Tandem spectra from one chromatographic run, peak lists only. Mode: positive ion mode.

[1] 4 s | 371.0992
>50%: 285.008
20-50%: 355.068
5-20%: 91.057	266.997	268.977	299.060
<5%: 149.044	200.862	281.050	339.035

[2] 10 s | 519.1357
>50%: 501.367	503.194
20-50%: 281.020	459.256	475.271	500.468	502.327	507.259	512.962
5-20%: 405.024	463.108	477.827	483.242	491.008

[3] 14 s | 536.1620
>50%: 281.050	299.060
20-50%: 149.044	344.975	415.034
5-20%: 167.055	221.083	223.063	239.094	341.016	359.027
<5%: 91.057	225.042	326.964

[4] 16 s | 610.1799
>50%: 355.069
20-50%: 221.083	285.008	299.060
5-20%: 149.044	239.094	281.050	344.975	400.983	415.035	418.993
<5%: 91.057	167.054	225.043

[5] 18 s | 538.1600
>50%: 149.044	281.050	283.047	299.060	301.057	417.032
20-50%: 167.054	282.050	300.061	346.972
5-20%: 151.041	344.973	361.025	521.916

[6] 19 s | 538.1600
>50%: 521.135
20-50%: 505.092
5-20%: 281.024	283.006	520.249
<5%: 282.015	519.409	528.588	529.513

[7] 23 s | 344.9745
>50%: 327.129
5-20%: 233.077	326.243	328.073	328.947
<5%: 213.108	226.255	227.101	283.124	285.103	299.205	301.177	309.249	313.211

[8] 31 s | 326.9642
>50%: 251.049	308.174	309.162
5-20%: 133.029	177.070	239.170	253.154	267.173	269.172	280.173	281.191	283.111	291.157	310.230

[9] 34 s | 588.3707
>50%: 553.332	570.343	571.343	579.712
20-50%: 399.223
5-20%: 383.251	528.387	535.321	544.334	545.323	552.398	575.878	576.848	578.481

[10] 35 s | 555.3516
>50%: 537.315	546.866
20-50%: 538.285
5-20%: 495.391	511.286	519.247	520.339	525.015
<5%: 383.269	397.213	399.194	527.307	533.473	543.461

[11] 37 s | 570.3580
>50%: 552.378	553.346
20-50%: 535.331	561.604
5-20%: 398.239	510.366	517.317	526.311	534.125	547.808	548.529	554.024	560.648	562.369

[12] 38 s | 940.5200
>50%: 922.708	940.510
20-50%: 931.111	932.017
5-20%: 716.426	880.638	892.747	905.458	908.156	910.370	916.706	923.597	928.130	935.939

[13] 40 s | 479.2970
>50%: 461.166
20-50%: 462.185	470.571
5-20%: 212.902	415.098	419.215	435.226	443.287	444.244	456.684	467.848	469.758
<5%: 421.362	433.274

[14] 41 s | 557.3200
>50%: 539.272	540.354
5-20%: 459.378	482.244	495.339	497.156	498.269	513.221	514.408	521.239	522.139	542.298	547.711	548.570

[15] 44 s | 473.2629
>50%: 455.258
20-50%: 413.183	456.274	464.193
5-20%: 411.343	416.288	417.287	429.324	431.137	437.248	443.426	444.186	445.457	464.795

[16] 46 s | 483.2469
>50%: 415.191	465.155
20-50%: 466.184
5-20%: 171.071	227.056	397.291	423.291	439.201	447.291	460.838	474.149
<5%: 198.992	385.177	472.107

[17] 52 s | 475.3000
>50%: 419.252
20-50%: 416.191	457.216
5-20%: 363.169	415.204	458.284	466.257
<5%: 295.203	398.250	416.946	417.975	439.367	456.038	463.359

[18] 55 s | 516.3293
>50%: 498.255	499.315
20-50%: 481.211	506.709
5-20%: 373.239	455.195	460.331	472.255	473.208	480.370	485.680	500.257	504.153	507.521

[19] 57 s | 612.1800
>50%: 285.008	287.005	357.066
20-50%: 149.044	221.083	223.080	239.094	281.049	286.010	299.060	301.058	355.068	356.067	402.980

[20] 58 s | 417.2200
>50%: 119.085	120.088
5-20%: 121.092	417.221
<5%: 346.974	400.980

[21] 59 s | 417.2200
>50%: 119.043	399.185
20-50%: 120.032	296.109	400.137
5-20%: 121.051	126.981	278.231	297.126	357.273	373.170	401.015	408.040	408.953

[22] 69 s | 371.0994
>50%: 285.008
20-50%: 355.068
5-20%: 91.057	149.044	268.261	268.977
<5%: 111.044	129.054	133.085	266.998	281.051	299.061	328.081	335.218

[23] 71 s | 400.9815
>50%: 383.187
20-50%: 299.136	300.198	301.135	382.261	384.097	385.822
5-20%: 201.071	283.288	341.213	355.257	357.246	365.294	391.933

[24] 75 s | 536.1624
>50%: 281.050	299.060
20-50%: 149.044	344.975	415.034
5-20%: 167.055	221.083	223.062	239.094	341.016	359.027	520.915
<5%: 225.041	326.964

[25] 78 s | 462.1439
>50%: 445.103
20-50%: 444.003
5-20%: 453.409
<5%: 417.246	418.250	426.321	427.244	429.207	430.957	446.738

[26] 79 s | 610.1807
>50%: 355.068
20-50%: 221.083	285.008
5-20%: 149.044	239.093	281.049	299.060	400.983	415.033	418.993
<5%: 91.057	167.055	225.041	344.975

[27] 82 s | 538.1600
>50%: 149.044	281.050	283.047	299.060	301.057	417.032
20-50%: 282.050	300.061	346.972	361.024	521.917	522.912
5-20%: 151.041	167.054

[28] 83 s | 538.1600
>50%: 521.153
20-50%: 505.098	520.344
5-20%: 281.026	281.984	283.018
<5%: 519.279

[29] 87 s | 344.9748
>50%: 327.145
5-20%: 326.295	328.719
<5%: 213.130	226.277	233.128	283.332	285.161	289.192	301.099	303.340	309.120	313.265	317.143

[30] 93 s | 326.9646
>50%: 250.971
20-50%: 309.250
5-20%: 174.960
<5%: 133.021	177.032	221.125	239.241	252.041	265.155	267.265	271.173	297.121	308.146	310.305

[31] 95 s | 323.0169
>50%: 323.017
5-20%: 304.022
<5%: 98.984	175.002	251.033	295.022	305.026

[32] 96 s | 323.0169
>50%: 305.166
20-50%: 304.314	306.091
5-20%: 249.142	253.202	263.176	267.189	277.228	287.277	288.004
<5%: 222.143	266.146	295.248	313.691

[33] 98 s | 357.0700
>50%: 287.005
20-50%: 91.057	108.044	285.008
5-20%: 270.973	286.007
<5%: 138.852	185.187	190.216	206.097	263.042	265.863	269.001	339.196

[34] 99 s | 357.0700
>50%: 339.218
20-50%: 245.182	267.159	269.006	340.037
5-20%: 115.051	133.058	285.195	311.142	313.089	321.276	327.035	329.171	347.844

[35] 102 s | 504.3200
>50%: 486.179	487.204
20-50%: 363.303	373.167	469.126	496.114
5-20%: 222.137	281.084	282.026	415.357	416.044	448.345	460.167	495.161

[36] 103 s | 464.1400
>50%: 404.937
20-50%: 123.054	192.201	446.002
5-20%: 91.021	92.073	97.046	118.073	122.007	159.800	306.352	324.314	358.876

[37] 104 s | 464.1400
>50%: 446.370	447.137
20-50%: 445.663
5-20%: 197.113	400.227	408.260	419.125	420.161	422.267	428.243	429.226	442.151	454.753	455.908

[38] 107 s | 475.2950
>50%: 419.225
20-50%: 416.224
5-20%: 363.180	457.350
<5%: 415.328	466.196

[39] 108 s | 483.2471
>50%: 415.211	465.146
5-20%: 199.069	227.222	466.273	474.873
<5%: 125.157	295.092	439.135	441.097	447.216	464.499	467.188	474.043

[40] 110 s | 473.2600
>50%: 417.261	455.229
20-50%: 416.309	429.345	431.206	456.160
5-20%: 373.098	375.309	385.447	399.178	413.069	414.198	440.503	464.136

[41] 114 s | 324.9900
>50%: 165.087	269.130	296.028
20-50%: 209.113	211.127	255.155	297.008	307.111	313.004

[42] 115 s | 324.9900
>50%: 307.167
5-20%: 210.934	212.791	255.105	265.254	269.220	279.217	281.266	289.288	290.250	302.956	306.214	308.098	315.996

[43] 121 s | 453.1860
>50%: 453.186
5-20%: 435.330
<5%: 95.085	102.128	119.911	157.092	164.083	169.049	210.185	234.234	252.981	356.004	361.768	410.332

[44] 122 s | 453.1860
>50%: 435.347
20-50%: 436.233
5-20%: 210.195	341.282	351.936	355.303	367.272	390.063	393.250	409.260	411.256	417.201	434.487	443.702

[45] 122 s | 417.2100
>50%: 119.085	120.088
5-20%: 121.092	346.973
<5%: 131.061	347.195	389.950

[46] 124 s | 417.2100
>50%: 119.052	120.024	399.151
20-50%: 296.174	297.185	400.183	401.008
5-20%: 121.117	279.128	295.094	329.128	371.276	373.298	381.239

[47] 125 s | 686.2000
>50%: 431.081
20-50%: 429.086	430.130	668.380	674.590
5-20%: 341.008	343.004	355.022	356.099	357.052	588.300	642.272	664.807	669.349

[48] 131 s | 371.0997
>50%: 285.008
20-50%: 355.068
5-20%: 91.057	268.262	268.977	299.058
<5%: 111.043	129.054	133.085	149.044	266.998	281.050	339.040

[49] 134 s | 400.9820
>50%: 383.258
20-50%: 300.139	301.207	384.080	385.998
5-20%: 199.115	201.135	299.187	311.309	340.720	357.108	378.363	382.293	392.704

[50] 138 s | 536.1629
>50%: 281.050	299.060
20-50%: 149.044	344.975	415.034
5-20%: 167.055	221.083	223.063	239.094	341.016	359.027	520.917
<5%: 225.041	326.966

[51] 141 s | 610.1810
>50%: 355.068
20-50%: 221.083	285.008
5-20%: 149.044	239.094	281.050	299.060	344.975	400.983	415.035	418.992
<5%: 91.057	167.055	425.325

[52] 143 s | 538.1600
>50%: 149.044	281.050	283.047	299.060	301.057	417.032
20-50%: 151.041	167.055	300.061	346.972	361.024	460.949	521.915	522.913

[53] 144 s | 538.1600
>50%: 521.155
20-50%: 505.071	520.297
5-20%: 280.999	282.991	519.401
<5%: 282.020	522.083

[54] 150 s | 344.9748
>50%: 327.123
5-20%: 326.139	328.245	329.010
<5%: 233.143	285.052	309.151	313.206	315.135

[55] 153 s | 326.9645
>50%: 98.984	326.961
5-20%: 174.991	233.035
<5%: 120.048	133.085	153.069	229.099	251.047	268.976	285.009	308.060	309.065	311.938

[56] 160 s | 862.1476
>50%: 827.243	845.159
20-50%: 844.103
5-20%: 677.523	809.252	818.208
<5%: 602.509	676.637	730.506	737.330	746.113	774.604	828.085	835.191

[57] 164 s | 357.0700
>50%: 287.005	357.065
20-50%: 108.044	285.008
5-20%: 91.057	270.972	286.008	322.033
<5%: 197.171	239.087	263.046	283.076	308.117	323.019

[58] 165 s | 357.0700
>50%: 339.164	340.072
20-50%: 268.736
5-20%: 245.172	267.144	283.169	285.121	297.169	301.162	310.175	313.198	321.228	328.965	341.033

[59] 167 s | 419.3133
>50%: 363.142	401.087	402.074
20-50%: 127.131	275.046
5-20%: 265.230	293.147	297.038	359.092	375.183	396.944	403.049
<5%: 149.018	409.939

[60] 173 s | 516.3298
>50%: 102.127
5-20%: 404.204
<5%: 102.091	103.039	199.027	212.040	395.847	448.351	465.053	487.117

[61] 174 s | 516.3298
>50%: 498.191	499.274
20-50%: 460.270	481.168	507.528
5-20%: 372.332	373.187	425.384	470.250	472.374	473.310	488.926	494.384	495.040

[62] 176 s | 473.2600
>50%: 455.263
20-50%: 413.129	417.260	431.232	456.207	464.194
5-20%: 347.278	369.163	387.235	411.173	416.217	429.071	430.167	450.926

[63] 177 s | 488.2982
>50%: 415.151	471.217
20-50%: 470.129	488.293
5-20%: 400.953	428.216	444.210	445.187	446.101	452.400	466.115	477.447	479.032	479.834

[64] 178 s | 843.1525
>50%: 411.059	412.043
20-50%: 808.114

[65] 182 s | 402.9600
>50%: 385.178	387.912
20-50%: 384.271	386.112	394.073
5-20%: 283.264	284.288	347.237	357.242	359.304	360.715	386.879	388.740	394.778

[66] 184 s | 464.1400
>50%: 404.939
20-50%: 343.077	386.035	446.003
5-20%: 188.170	194.094	229.733	321.002	323.388	326.150	338.734	357.308	425.354	449.926

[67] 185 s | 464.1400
>50%: 446.166	447.112
20-50%: 455.822
5-20%: 404.092	408.374	420.119	422.147	428.275	429.191	454.535
<5%: 328.186	411.443	426.189	436.186

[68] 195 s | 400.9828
>50%: 383.240	386.000
20-50%: 300.222	301.138
5-20%: 201.210	299.265	327.014	329.175	341.323	357.084	373.254	382.279	384.175	392.802

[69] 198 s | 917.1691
>50%: 899.219
20-50%: 900.234
5-20%: 760.571	813.983	816.519	834.439	881.274	882.321	889.307	897.918	898.560	901.278	908.091
<5%: 642.251

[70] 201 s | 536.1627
>50%: 281.050	299.060
20-50%: 149.044	344.975	415.034
5-20%: 167.055	221.083	223.062	239.094	341.016	359.027
<5%: 225.042	326.964	520.915

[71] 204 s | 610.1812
>50%: 355.068
20-50%: 221.083	285.008	299.060
5-20%: 149.044	239.094	281.050	344.975	400.983	415.034	418.993
<5%: 91.057	167.055	266.997

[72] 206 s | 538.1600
>50%: 149.044	281.050	283.047	299.060	301.057	417.032
20-50%: 167.054	282.050	300.061	346.972	361.024	521.915	522.912
5-20%: 151.041

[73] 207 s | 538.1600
>50%: 521.144
20-50%: 505.122
5-20%: 281.065	282.043	283.049	520.122
<5%: 521.990

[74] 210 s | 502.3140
>50%: 119.085	121.028	133.085	165.089	485.127
20-50%: 149.028	167.812	173.941	242.047	254.936	340.900	351.658	395.067	409.101

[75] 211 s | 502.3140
>50%: 485.333
20-50%: 361.348	484.217
5-20%: 415.192	458.245
<5%: 281.107	341.111	365.968	444.921	459.374	466.002	474.069	490.164	495.911

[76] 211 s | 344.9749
>50%: 327.071
20-50%: 288.287	344.972
5-20%: 109.101	163.939	193.769	202.967	269.977	314.999	317.091	326.073	327.233	332.739
<5%: 274.048

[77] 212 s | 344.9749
>50%: 327.102
20-50%: 329.006
5-20%: 315.129	326.305	328.119
<5%: 245.205	283.264	317.231

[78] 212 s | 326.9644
>50%: 326.963
20-50%: 98.984
5-20%: 308.061
<5%: 95.085	153.069	174.991	229.099	233.035	251.046	268.977	285.009	286.009	309.063	311.939

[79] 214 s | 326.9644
>50%: 250.948
5-20%: 174.922	308.199	309.189
<5%: 133.096	177.013	221.208	253.185	267.167	291.180	297.100	298.354	311.024

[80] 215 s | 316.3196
>50%: 298.143	299.130
20-50%: 198.085	256.167	270.182
5-20%: 106.137	188.169	209.195	272.225	281.097	286.042	300.045	307.073	307.732

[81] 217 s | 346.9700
>50%: 108.044	329.050
5-20%: 109.047	239.081	269.977	311.039
<5%: 147.106	254.047	259.911	270.726	271.954	303.042

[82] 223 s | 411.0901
>50%: 274.846	369.135	393.281
20-50%: 394.138	402.058
5-20%: 311.318	349.207	351.153	352.966	355.050	368.144	383.358	389.117	405.088

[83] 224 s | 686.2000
>50%: 431.116
20-50%: 429.121	430.078
5-20%: 340.991	342.087	343.087	355.099	356.087	357.062	668.382	669.396
<5%: 371.171	549.875	550.924

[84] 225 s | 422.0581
>50%: 344.975	346.952	386.036
20-50%: 404.044
5-20%: 128.953	225.196	281.035	287.238	310.909	326.960	328.048	328.942	369.009	403.963

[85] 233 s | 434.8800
>50%: 322.893
20-50%: 320.931	324.903	417.361
5-20%: 211.007	375.255	379.218	391.275	416.333	418.345	426.313
<5%: 208.999	298.963	390.387

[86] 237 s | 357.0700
>50%: 287.005
20-50%: 285.008
5-20%: 91.057	108.044	268.994	270.972	286.008
<5%: 129.101	239.252	261.288	297.078	313.901	329.950	341.035

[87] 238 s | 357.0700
>50%: 269.083	339.039
20-50%: 267.125	340.162	348.750
5-20%: 115.087	227.089	245.213	257.055	301.169	311.373	329.208	341.094	347.831

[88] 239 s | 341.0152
>50%: 323.145
20-50%: 324.977	325.993
5-20%: 133.005	171.165	177.145	227.059	235.166	265.009	267.198	283.109	285.272	322.216	324.195

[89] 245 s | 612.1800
>50%: 355.068	357.066
20-50%: 221.083	285.008	287.005	356.069
5-20%: 149.044	223.080	239.094	283.047	286.007	299.060	301.058	402.983

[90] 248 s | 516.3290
>50%: 102.127
20-50%: 107.966
5-20%: 158.963
<5%: 109.016	128.953	133.085	192.004	276.345	278.021	278.042	303.824	326.229

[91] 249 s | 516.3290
>50%: 379.876	430.917	498.305	499.256
20-50%: 507.512
5-20%: 380.870	415.279	480.115	481.170	486.223	500.183	505.031	506.839	508.286

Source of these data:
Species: Homo sapiens
Mass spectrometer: LTQ Orbitrap Velos
Preparation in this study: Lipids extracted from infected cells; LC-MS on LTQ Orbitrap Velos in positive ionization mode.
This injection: method: lipidomics, positive ionization, LTQ Orbitrap Velos; time: 72 h post-infection; strain: 2B4; treatment: mock infection; material: cells; dose: MOI 5
Title: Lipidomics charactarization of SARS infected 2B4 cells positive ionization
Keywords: proteomics
